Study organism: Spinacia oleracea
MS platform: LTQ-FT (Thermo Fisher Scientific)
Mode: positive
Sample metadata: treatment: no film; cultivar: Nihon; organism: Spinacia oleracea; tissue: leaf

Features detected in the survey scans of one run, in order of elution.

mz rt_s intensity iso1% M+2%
691.071 409 1.9e4 - -
614.290 409 1.7e4 - -
789.793 409 1.7e4 - -
552.854 409 1.7e4 - -
394.900 409 1.4e4 - -
552.865 409 1.4e4 - -
368.573 409 1.0e4 - -
1117.391 411 1.6e4 77 -
504.193 411 1.1e4 - -
811.273 413 2.1e4 29 -
162.556 413 1.7e4 25 -
344.127 413 1.6e4 - -
1369.978 413 1.3e4 218 -
361.154 413 1.1e4 - -
342.140 413 1.0e4 - -
1198.417 414 2.7e4 105 -
289.092 414 1.8e4 - -
361.134 414 1.3e4 - -
204.087 414 1.2e4 - -
384.150 414 8.9e3 - -
829.283 416 1.6e4 33 -
1288.451 416 1.1e4 - -
204.086 416 8.3e3 - -
614.244 418 2.3e4 - -
1351.463 418 1.6e4 - -
684.256 418 1.2e4 - -
1047.305 418 1.0e4 - -
1360.972 418 8.4e3 - -
885.249 420 2.5e4 - -
235.180 420 2.0e4 - -
1009.346 420 1.7e4 48 -
1108.385 420 1.6e4 67 -
691.076 420 1.5e4 - -
1279.443 420 1.3e4 137 -
460.718 420 1.1e4 - -
1206.438 420 9.4e3 - -
138.055 420 8.6e3 - -
1044.385 422 3.3e4 33 20
382.083 422 1.4e4 - -
789.742 424 1.8e4 - -
1407.432 424 1.8e4 - -
425.251 424 1.3e4 - -
707.223 424 1.2e4 - -
1386.503 424 1.1e4 - -
495.115 424 9.8e3 - -
1019.299 426 2.3e4 45 -
383.078 426 1.1e4 - -
249.206 426 1.0e4 - -
365.106 426 8.4e3 - -
143.562 426 8.1e3 - -
791.294 428 1.7e4 - -
552.850 428 1.5e4 - -
839.235 428 1.5e4 - -
394.898 428 1.4e4 - -
502.593 428 1.2e4 - -
460.711 428 1.1e4 - -
493.118 428 1.0e4 - -
864.321 429 2.1e4 43 -
1139.656 429 1.5e4 65 30
1227.368 429 1.2e4 - -
242.087 429 1.1e4 - -
1026.374 429 9.0e3 - -
225.061 429 8.9e3 - -
263.017 431 3.1e4 - -
829.284 433 2.8e4 - -
193.071 433 2.6e4 - -
249.037 433 2.1e4 - -
193.070 433 1.8e4 - -
346.161 433 1.6e4 - -
425.270 433 1.4e4 - -
981.474 433 1.3e4 - -
368.564 433 9.7e3 - -
614.247 435 2.8e4 - -
789.741 435 2.5e4 - -
552.822 435 2.4e4 - -
460.687 435 1.7e4 - -
690.187 435 1.3e4 - -
368.551 435 9.8e3 - -
667.161 435 9.6e3 - -
552.804 435 8.9e3 - -
425.239 435 8.7e3 - -
691.012 436 2.5e4 - -
325.043 436 2.5e4 - -
177.039 436 2.3e4 - -
614.238 436 2.2e4 - -
552.814 436 2.1e4 - -
177.040 436 1.5e4 - -
394.872 436 1.4e4 - -
502.561 436 1.4e4 - -
249.206 436 1.0e4 - -
691.024 440 3.2e4 - -
540.947 442 1.6e4 - -
1382.034 444 1.4e4 - -
502.578 444 1.3e4 - -
1105.643 444 1.2e4 - -
249.206 444 9.1e3 - -
691.058 446 2.0e4 - -
342.140 446 1.9e4 - -
366.285 446 1.6e4 - -
552.846 446 1.5e4 - -
1218.776 446 1.3e4 68 -
425.263 446 1.3e4 - -
921.403 446 1.2e4 - -
425.277 446 1.0e4 - -
981.977 446 1.0e4 - -
789.757 449 1.8e4 - -
308.081 449 1.5e4 28 -
921.377 449 1.4e4 - -
460.699 449 1.2e4 - -
394.892 449 8.0e3 - -
649.200 451 2.7e4 46 -
691.041 451 2.2e4 - -
1139.656 453 1.5e4 83 -
236.184 453 1.0e4 - -
460.692 453 8.8e3 - -
566.158 453 8.7e3 - -
395.100 453 8.6e3 48 -
350.117 455 1.6e4 - -
394.881 455 1.0e4 - -
332.134 455 8.5e3 - -
1105.619 457 9.7e3 - -
425.248 457 9.0e3 - -
394.875 458 1.1e4 - -
1382.006 458 1.1e4 - -
460.686 458 9.7e3 - -
309.998 458 8.7e3 - -
650.208 460 2.8e4 29 -
552.830 460 1.4e4 - -
540.948 460 1.3e4 - -
263.017 460 1.1e4 - -
249.206 467 9.7e3 - -
614.222 467 9.1e3 - -
690.997 467 9.0e3 - -
309.095 471 1.5e4 - -
921.361 471 8.6e3 - -
394.883 478 1.1e4 - -
425.258 478 9.4e3 - -
236.184 478 8.8e3 - -
460.697 478 8.4e3 - -
263.017 480 8.3e3 - -
690.990 482 1.3e4 - -
502.540 482 8.3e3 - -
394.857 482 8.0e3 - -
540.947 493 1.5e4 - -
691.054 493 9.9e3 - -
249.206 493 9.0e3 - -
308.081 495 1.4e4 - -
614.259 495 1.3e4 - -
425.259 495 8.1e3 - -
308.083 498 1.2e4 24 -
502.579 498 8.9e3 - -
350.117 500 1.5e4 - -
789.733 501 1.0e4 - -
236.184 501 8.4e3 - -
395.100 501 8.4e3 - -
551.353 505 8.0e3 - -
540.613 509 2.0e4 - -
691.031 510 1.1e4 - -
552.825 510 1.1e4 - -
789.748 512 1.1e4 - -
541.282 514 8.1e3 - -
789.731 523 9.0e3 - -
614.243 527 1.0e4 - -
552.819 527 8.8e3 - -
691.044 539 1.1e4 - -
614.263 539 9.3e3 - -
789.762 539 8.3e3 - -
552.839 539 7.9e3 - -
249.206 543 9.7e3 - -
785.314 547 9.6e3 51 -
691.028 549 1.1e4 - -
249.206 557 8.7e3 - -
1119.728 567 9.2e3 43 -
812.421 569 7.9e3 - -
552.824 571 1.2e4 - -
394.883 571 9.0e3 - -
502.572 571 8.6e3 - -
460.692 571 8.6e3 - -
789.723 573 8.7e3 - -
551.353 575 9.3e3 - -
691.022 577 1.2e4 - -
236.184 585 8.5e3 - -
350.117 592 1.5e4 - -
1118.725 597 1.3e4 - -
811.920 600 2.2e4 12 -
614.265 604 9.3e3 - -
552.838 604 8.6e3 - -
789.760 604 8.0e3 - -
551.353 608 8.6e3 - -
906.429 616 1.5e4 - -
614.236 618 1.6e4 - -
789.725 618 1.3e4 - -
552.815 618 1.3e4 - -
394.870 618 1.0e4 - -
460.681 618 9.6e3 - -
425.242 618 9.5e3 - -
342.086 620 2.7e4 - -
330.119 620 2.5e4 - -
691.024 620 2.1e4 - -
614.253 620 1.8e4 - -
789.739 620 1.7e4 - -
552.829 620 1.5e4 - -
394.880 620 1.3e4 - -
1105.620 620 1.3e4 - -
425.258 620 1.2e4 - -
460.694 620 1.1e4 - -
502.568 620 1.0e4 - -
502.577 620 1.0e4 - -
368.558 620 8.3e3 - -
230.990 622 1.9e4 - -
691.048 622 1.6e4 - -
614.264 622 1.5e4 - -
552.839 622 1.3e4 - -
394.891 622 9.5e3 - -
425.263 622 8.5e3 - -
210.061 623 2.7e4 - -
385.062 623 2.5e4 - -
423.018 623 2.5e4 14 -
769.116 623 1.8e4 - -
210.060 623 1.6e4 - -
234.061 623 1.6e4 - -
193.035 623 1.5e4 - -
691.040 623 1.4e4 - -
921.371 623 1.2e4 - -
438.981 623 1.1e4 - -
789.756 623 1.1e4 - -
193.034 623 1.1e4 - -
577.089 623 9.1e3 - -
631.009 623 8.9e3 - -
394.886 623 8.8e3 - -
1105.649 623 8.7e3 - -
460.700 623 8.2e3 - -
402.088 625 2.3e4 15 -
198.076 625 1.8e4 12 -
542.145 625 1.4e4 24 -
786.144 625 1.1e4 - -
801.309 625 1.0e4 - -
230.990 627 1.9e4 - -
437.973 627 1.1e4 - -
409.020 627 9.7e3 19 -
230.989 629 8.9e3 - -
198.076 630 2.6e4 12 -
198.076 630 2.3e4 13 -
614.245 630 1.2e4 - -
394.874 630 8.0e3 - -
664.118 632 1.6e4 25 -
691.014 632 1.3e4 - -
789.728 632 9.5e3 - -
236.184 632 8.5e3 - -
502.560 632 8.1e3 - -
906.430 634 2.1e4 44 -
332.562 634 8.4e3 - -
691.004 636 1.1e4 - -
552.808 636 1.0e4 - -
789.714 636 8.5e3 - -
789.741 640 9.3e3 - -
552.823 641 8.5e3 - -
614.273 649 8.5e3 - -
691.008 655 9.7e3 - -
236.184 655 9.5e3 - -
210.060 663 1.8e4 - -
230.990 663 1.7e4 - -
906.932 665 1.9e4 - -
423.018 665 1.7e4 15 -
437.973 665 1.2e4 - -
691.043 665 9.1e3 - -
402.088 667 2.0e4 12 -
438.981 667 1.2e4 - -
614.252 667 9.3e3 - -
769.116 667 8.2e3 - -
193.034 667 8.2e3 - -
193.034 667 7.9e3 - -
210.061 669 2.4e4 - -
230.990 669 1.6e4 - -
691.006 669 1.3e4 - -
614.231 669 1.1e4 - -
552.810 669 1.1e4 - -
385.062 671 1.6e4 13 -
542.145 671 1.4e4 - -
614.217 671 9.9e3 - -
409.020 671 9.0e3 - -
234.061 671 8.9e3 - -
786.143 671 8.8e3 25 -
789.708 671 7.9e3 - -
907.434 673 9.9e3 - -
690.996 675 1.0e4 - -
801.309 675 9.6e3 35 -
691.030 683 1.1e4 - -
691.046 685 1.1e4 - -
236.184 687 8.9e3 - -
390.103 689 1.1e4 23 -
552.815 689 9.2e3 - -
614.251 691 1.1e4 - -
552.822 691 9.9e3 - -
395.145 691 8.7e3 - -
239.103 691 8.0e3 - -
789.730 692 8.9e3 - -
614.223 698 1.0e4 - -
552.803 698 8.6e3 - -
350.117 700 1.5e4 - -
690.992 706 1.0e4 - -
614.213 706 9.4e3 - -
614.213 716 8.1e3 - -
325.479 724 1.6e4 - -
308.091 724 9.4e3 - -
236.184 724 8.5e3 - -
348.071 728 1.4e4 - -
614.269 730 9.2e3 - -
350.117 731 1.9e4 - -
394.092 731 1.6e4 - -
921.372 731 1.3e4 - -
394.886 731 1.3e4 - -
1382.024 731 1.1e4 - -
460.699 731 1.0e4 - -
691.005 733 2.5e4 - -
614.233 733 2.3e4 - -
789.716 733 1.8e4 - -
308.085 733 1.8e4 - -
425.240 733 1.3e4 - -
460.673 733 1.3e4 - -
394.866 733 1.3e4 - -
403.097 733 1.3e4 - -
425.246 733 1.2e4 - -
614.219 734 1.1e4 - -
690.997 738 1.2e4 - -
344.487 739 2.5e4 59 -
325.479 739 1.6e4 - -
1105.600 741 9.1e3 - -
540.947 743 1.8e4 - -
405.175 743 1.6e4 - -
789.729 743 1.2e4 - -
535.189 743 1.1e4 - -
404.924 745 2.3e4 27 -
614.240 745 1.7e4 - -
1381.983 747 1.1e4 - -
552.814 749 1.9e4 - -
286.104 751 2.7e4 - -
502.575 751 1.1e4 - -
614.256 753 1.8e4 - -
789.748 753 1.5e4 - -
394.883 753 1.2e4 - -
460.695 753 1.0e4 - -
425.259 753 1.0e4 - -
469.354 753 9.1e3 29 -
398.202 755 2.1e4 - -
434.214 755 1.9e4 - -
348.070 755 1.3e4 - -
1232.793 755 1.3e4 72 -
173.129 755 1.3e4 - -
1105.629 755 1.1e4 - -
380.301 755 9.9e3 - -
173.128 757 1.3e4 - -
921.366 757 9.5e3 - -
646.256 757 9.3e3 - -
132.102 757 8.3e3 - -
425.243 758 1.3e4 - -
368.544 758 9.7e3 - -
405.175 760 1.4e4 - -
690.999 760 9.6e3 - -
182.081 762 2.3e4 17 -
502.566 762 1.3e4 - -
1119.728 762 1.1e4 38 -
540.613 764 2.8e4 59 -
614.247 764 2.0e4 - -
308.001 764 8.1e3 - -
182.081 765 2.9e4 14 -
350.117 765 2.1e4 - -
696.236 765 1.9e4 - -
425.249 765 1.4e4 - -
460.685 765 1.2e4 - -
223.108 767 1.5e4 - -
394.885 767 1.3e4 - -
460.697 767 1.3e4 - -
368.559 767 8.9e3 - -
517.177 767 8.5e3 - -
691.039 769 2.7e4 - -
614.258 769 2.6e4 - -
425.261 769 1.4e4 - -
614.267 772 2.0e4 - -
691.052 772 1.9e4 - -
552.841 772 1.6e4 - -
394.893 772 1.3e4 - -
502.585 772 1.2e4 - -
460.703 772 1.1e4 - -
648.271 772 9.8e3 - -
469.354 772 9.7e3 - -
612.209 772 8.8e3 - -
368.567 772 8.2e3 - -
364.065 774 1.6e4 - -
380.301 774 1.4e4 - -
1232.792 774 1.4e4 84 -
818.292 774 8.8e3 - -
173.128 776 2.3e4 - -
173.129 776 1.8e4 - -
425.255 776 1.3e4 - -
502.576 776 1.1e4 - -
394.875 776 1.0e4 - -
132.102 776 9.9e3 - -
338.254 776 8.6e3 - -
614.239 778 2.1e4 - -
